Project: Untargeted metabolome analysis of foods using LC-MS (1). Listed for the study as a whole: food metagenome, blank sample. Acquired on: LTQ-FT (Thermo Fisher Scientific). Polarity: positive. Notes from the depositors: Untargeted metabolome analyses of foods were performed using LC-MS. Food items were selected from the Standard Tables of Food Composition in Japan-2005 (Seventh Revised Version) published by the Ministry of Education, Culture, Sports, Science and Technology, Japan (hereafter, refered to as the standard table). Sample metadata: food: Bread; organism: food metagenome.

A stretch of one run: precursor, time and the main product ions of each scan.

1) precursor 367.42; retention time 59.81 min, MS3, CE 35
+++, >50% at m/z 350.438.
++, 15-50% at m/z 351.405.

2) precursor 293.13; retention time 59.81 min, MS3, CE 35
+++, >50% at m/z 275.179.
+, <15% at m/z 257.428	200.829	282.490	121.007	169.028	166.969.

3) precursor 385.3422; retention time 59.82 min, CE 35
+++, >50% at m/z 368.427.

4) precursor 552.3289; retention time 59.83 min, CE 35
+++, >50% at m/z 534.526	533.540.
++, 15-50% at m/z 452.294	412.290.
+, <15% at m/z 434.269	516.370	351.219	367.186.

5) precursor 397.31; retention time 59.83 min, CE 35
+++, >50% at m/z 379.325	361.293.
+, <15% at m/z 332.390.

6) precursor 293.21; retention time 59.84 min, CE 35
+++, >50% at m/z 275.157.
+, <15% at m/z 257.048.

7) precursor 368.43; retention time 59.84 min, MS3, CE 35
+++, >50% at m/z 351.406.
+, <15% at m/z 333.295.

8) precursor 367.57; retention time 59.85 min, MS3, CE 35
+++, >50% at m/z 351.325	350.336.
+, <15% at m/z 333.503.

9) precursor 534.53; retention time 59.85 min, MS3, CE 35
+++, >50% at m/z 516.432	434.311.
++, 15-50% at m/z 506.194	322.950	165.410	162.231	472.394	357.376	480.686	181.150.

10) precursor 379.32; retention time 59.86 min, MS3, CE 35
+++, >50% at m/z 361.302.
++, 15-50% at m/z 332.280.
+, <15% at m/z 362.416	314.304.

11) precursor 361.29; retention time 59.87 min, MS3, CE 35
+++, >50% at m/z 332.229.
++, 15-50% at m/z 314.444	333.225	343.449.
+, <15% at m/z 229.203	276.223	257.223	316.443	175.218	231.225	255.027	239.195	219.227	247.338	141.194	259.623	181.934	249.297.

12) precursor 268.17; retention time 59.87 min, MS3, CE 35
+++, >50% at m/z 212.056.
+, <15% at m/z 252.176.

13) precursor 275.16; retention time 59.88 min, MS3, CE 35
+++, >50% at m/z 257.111.
++, 15-50% at m/z 239.322	247.266.
+, <15% at m/z 229.228	132.949	207.227	144.996	233.308	215.232	161.000	183.098	165.149	186.771	173.149	211.304	213.217	245.431	149.101.

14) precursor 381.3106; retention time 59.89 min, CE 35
+++, >50% at m/z 363.307.

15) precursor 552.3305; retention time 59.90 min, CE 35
+++, >50% at m/z 534.435	452.350	412.306.
++, 15-50% at m/z 533.525	184.145	516.378	434.317.
+, <15% at m/z 394.052	535.586	506.055	365.154	501.999	364.387	472.317.

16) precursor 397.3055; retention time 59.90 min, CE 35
+++, >50% at m/z 379.311	361.290.

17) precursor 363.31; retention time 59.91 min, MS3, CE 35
+++, >50% at m/z 292.239	346.320.
++, 15-50% at m/z 345.330.
+, <15% at m/z 275.249	249.218	257.221.

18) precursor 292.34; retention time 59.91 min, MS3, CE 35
+++, >50% at m/z 229.328	275.252	247.218	274.455.
++, 15-50% at m/z 257.129	145.041	205.175	256.103	150.961	164.142	203.105.
+, <15% at m/z 239.409	221.229	95.112	177.901	218.999	201.197	189.291.

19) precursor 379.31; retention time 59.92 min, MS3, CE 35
+++, >50% at m/z 361.269.
++, 15-50% at m/z 332.246.
+, <15% at m/z 231.394	362.360	314.240.

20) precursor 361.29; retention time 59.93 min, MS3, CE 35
+++, >50% at m/z 332.228.
++, 15-50% at m/z 314.380.
+, <15% at m/z 212.195	182.256	175.116	264.208	316.384	343.392	122.127	163.996	273.178	165.370	247.340.

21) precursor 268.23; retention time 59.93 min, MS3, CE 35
+++, >50% at m/z 212.049.

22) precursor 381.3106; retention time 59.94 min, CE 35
+++, >50% at m/z 363.286.

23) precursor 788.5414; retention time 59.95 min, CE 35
+++, >50% at m/z 603.562.
+, <15% at m/z 761.663	777.972	775.000	775.832.

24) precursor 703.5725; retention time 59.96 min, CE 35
+++, >50% at m/z 686.347	695.629.
++, 15-50% at m/z 356.360	627.156	620.651	668.275	669.768	499.458	444.119	639.482	345.760.

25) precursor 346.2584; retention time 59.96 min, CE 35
+++, >50% at m/z 213.069	275.319	311.103.
++, 15-50% at m/z 293.242	272.947	315.207	188.984	329.292.
+, <15% at m/z 155.166	208.969	201.026	301.221.

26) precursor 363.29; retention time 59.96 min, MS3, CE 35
+++, >50% at m/z 292.261	346.352.
++, 15-50% at m/z 345.532.
+, <15% at m/z 275.216	247.182	249.297.

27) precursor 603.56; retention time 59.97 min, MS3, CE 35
+++, >50% at m/z 263.293	265.310	201.222.
++, 15-50% at m/z 529.438	267.385	189.126	321.171.
+, <15% at m/z 409.495.

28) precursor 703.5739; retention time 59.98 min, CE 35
+++, >50% at m/z 685.550	658.526.
++, 15-50% at m/z 607.416	619.678	655.921	359.884	668.249	375.320.
+, <15% at m/z 318.293	517.429	547.237	617.021.

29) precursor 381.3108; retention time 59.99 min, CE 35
+++, >50% at m/z 363.289.

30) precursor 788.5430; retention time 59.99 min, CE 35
+++, >50% at m/z 603.528.
+, <15% at m/z 738.717	775.194	764.488.

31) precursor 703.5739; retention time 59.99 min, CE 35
+++, >50% at m/z 690.681	686.724	387.235.
++, 15-50% at m/z 510.665	685.932	685.292	668.190	455.436	468.249	666.171.
+, <15% at m/z 310.224	627.563.

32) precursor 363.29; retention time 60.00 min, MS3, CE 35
+++, >50% at m/z 292.314	346.438.
++, 15-50% at m/z 345.531.
+, <15% at m/z 275.263	247.175	229.155	249.269.

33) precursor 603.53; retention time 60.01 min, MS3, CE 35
+++, >50% at m/z 263.007	279.781.
++, 15-50% at m/z 216.864	227.145	354.177	341.204	325.655	245.347	319.427	369.049	221.183	339.523	321.644.

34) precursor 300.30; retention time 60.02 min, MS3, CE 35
+++, >50% at m/z 282.314.
+, <15% at m/z 247.175	265.341	264.328.

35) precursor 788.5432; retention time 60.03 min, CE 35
+++, >50% at m/z 603.495.
+, <15% at m/z 668.810	531.171.

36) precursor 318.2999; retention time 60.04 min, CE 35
+++, >50% at m/z 300.243.
+, <15% at m/z 282.348.

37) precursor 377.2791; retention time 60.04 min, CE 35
+++, >50% at m/z 359.304.

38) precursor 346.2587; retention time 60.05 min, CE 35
+++, >50% at m/z 328.327	310.126	329.102	293.141	311.283.
++, 15-50% at m/z 252.895	212.910	283.301	172.800	301.177	143.997.
+, <15% at m/z 256.184	208.991	154.955	202.987	217.157	314.993.

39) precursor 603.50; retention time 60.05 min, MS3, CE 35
+++, >50% at m/z 265.213.
++, 15-50% at m/z 387.293	268.252	180.897.

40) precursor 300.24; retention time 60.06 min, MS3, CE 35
+++, >50% at m/z 282.379.
+, <15% at m/z 247.324	265.237.

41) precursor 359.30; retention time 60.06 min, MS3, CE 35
+++, >50% at m/z 341.269.
++, 15-50% at m/z 342.220	253.154	324.369.
+, <15% at m/z 211.139	236.933	229.353	193.258	156.983	270.437	279.207	255.138	183.283.

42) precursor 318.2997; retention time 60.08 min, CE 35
+++, >50% at m/z 300.258.
+, <15% at m/z 282.222.

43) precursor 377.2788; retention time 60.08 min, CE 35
+++, >50% at m/z 359.266.

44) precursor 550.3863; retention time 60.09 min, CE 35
+++, >50% at m/z 532.401.
+, <15% at m/z 184.052	437.245.

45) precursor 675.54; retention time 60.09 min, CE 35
+++, >50% at m/z 657.336	609.018.
++, 15-50% at m/z 638.992	584.653	603.810	639.600	668.401	656.557	658.359	563.250	495.374	648.560	589.198	335.358	659.590.
+, <15% at m/z 429.167	625.181	645.315.

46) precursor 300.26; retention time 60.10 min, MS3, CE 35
+++, >50% at m/z 282.313.
+, <15% at m/z 247.300	264.303	265.318.

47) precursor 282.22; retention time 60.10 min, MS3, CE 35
+++, >50% at m/z 264.204.
++, 15-50% at m/z 135.102	253.041	247.071	265.302	95.024.
+, <15% at m/z 92.887	122.993	114.204	109.049	137.198.

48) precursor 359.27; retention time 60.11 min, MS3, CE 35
+++, >50% at m/z 341.204	342.354.
++, 15-50% at m/z 253.185	211.131.
+, <15% at m/z 141.957	225.300	207.196	324.305	199.163	323.386	159.100	270.347.

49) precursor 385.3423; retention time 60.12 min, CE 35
+++, >50% at m/z 367.363.
+, <15% at m/z 350.381	368.371.

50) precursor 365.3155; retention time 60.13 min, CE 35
+++, >50% at m/z 347.299.

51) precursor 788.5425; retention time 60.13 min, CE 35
+++, >50% at m/z 604.551.
++, 15-50% at m/z 603.814.
+, <15% at m/z 775.882	690.057	596.596	337.314.

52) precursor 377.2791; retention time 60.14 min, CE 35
+++, >50% at m/z 359.244.

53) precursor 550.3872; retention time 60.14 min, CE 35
+++, >50% at m/z 532.412.
++, 15-50% at m/z 184.026.
+, <15% at m/z 533.022	444.745	313.101	526.514.

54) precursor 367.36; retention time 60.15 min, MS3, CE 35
+++, >50% at m/z 350.362.

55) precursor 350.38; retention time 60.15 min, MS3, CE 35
+++, >50% at m/z 332.213	308.142	243.317.
++, 15-50% at m/z 322.511	122.997	259.451	121.108	186.922	290.552.

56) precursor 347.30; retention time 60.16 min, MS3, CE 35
+++, >50% at m/z 330.322.
++, 15-50% at m/z 259.291.
+, <15% at m/z 243.158	241.136.

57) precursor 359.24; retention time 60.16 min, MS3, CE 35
+++, >50% at m/z 341.238	342.258.
++, 15-50% at m/z 253.257	211.168.
+, <15% at m/z 225.206	324.219	193.120	314.249	270.166	243.207	279.371	124.981	142.065	221.359.

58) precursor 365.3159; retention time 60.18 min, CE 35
+++, >50% at m/z 347.309.

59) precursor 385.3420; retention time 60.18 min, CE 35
+++, >50% at m/z 367.391.
+, <15% at m/z 350.399	368.353.

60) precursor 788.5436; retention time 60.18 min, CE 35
+++, >50% at m/z 604.599.
++, 15-50% at m/z 603.569.
+, <15% at m/z 743.190	753.601	560.151.

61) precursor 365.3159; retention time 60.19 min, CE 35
+++, >50% at m/z 348.336.

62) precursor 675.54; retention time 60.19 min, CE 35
+++, >50% at m/z 657.328	639.227.
++, 15-50% at m/z 664.174.
+, <15% at m/z 387.754	658.169	562.349	642.873	563.531	471.182	351.336	607.182	665.807	423.231	646.270	579.344	585.149	576.628	652.461.

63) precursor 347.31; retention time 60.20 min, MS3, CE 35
+++, >50% at m/z 330.368.
+, <15% at m/z 259.292.

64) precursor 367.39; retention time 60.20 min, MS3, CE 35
+++, >50% at m/z 350.405.

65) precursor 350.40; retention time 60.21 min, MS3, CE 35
+++, >50% at m/z 332.439	322.349	233.162.
++, 15-50% at m/z 334.948	294.116	308.529	261.456	108.138	248.416.
+, <15% at m/z 290.379	120.981	251.395	133.482	262.848	161.298	135.357.

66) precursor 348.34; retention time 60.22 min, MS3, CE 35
+++, >50% at m/z 331.355.
+, <15% at m/z 260.325	232.449	159.133.

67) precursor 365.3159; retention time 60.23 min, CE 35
+++, >50% at m/z 347.284.

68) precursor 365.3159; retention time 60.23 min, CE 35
+++, >50% at m/z 348.339.

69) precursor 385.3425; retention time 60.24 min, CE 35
+++, >50% at m/z 367.362.
+, <15% at m/z 350.427.

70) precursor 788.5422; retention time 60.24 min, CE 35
+++, >50% at m/z 604.687.
++, 15-50% at m/z 603.798.
+, <15% at m/z 425.490	761.590	753.638	535.404	569.494	506.557	646.210.

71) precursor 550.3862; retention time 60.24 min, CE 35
+++, >50% at m/z 532.401.
+, <15% at m/z 184.096	533.311	519.474.

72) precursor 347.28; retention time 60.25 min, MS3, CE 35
+++, >50% at m/z 330.335.
+, <15% at m/z 259.131	329.729.

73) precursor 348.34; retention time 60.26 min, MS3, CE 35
+++, >50% at m/z 331.347.
++, 15-50% at m/z 260.101.
+, <15% at m/z 284.226	319.756	154.316.

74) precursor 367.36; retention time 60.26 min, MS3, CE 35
+++, >50% at m/z 350.359.
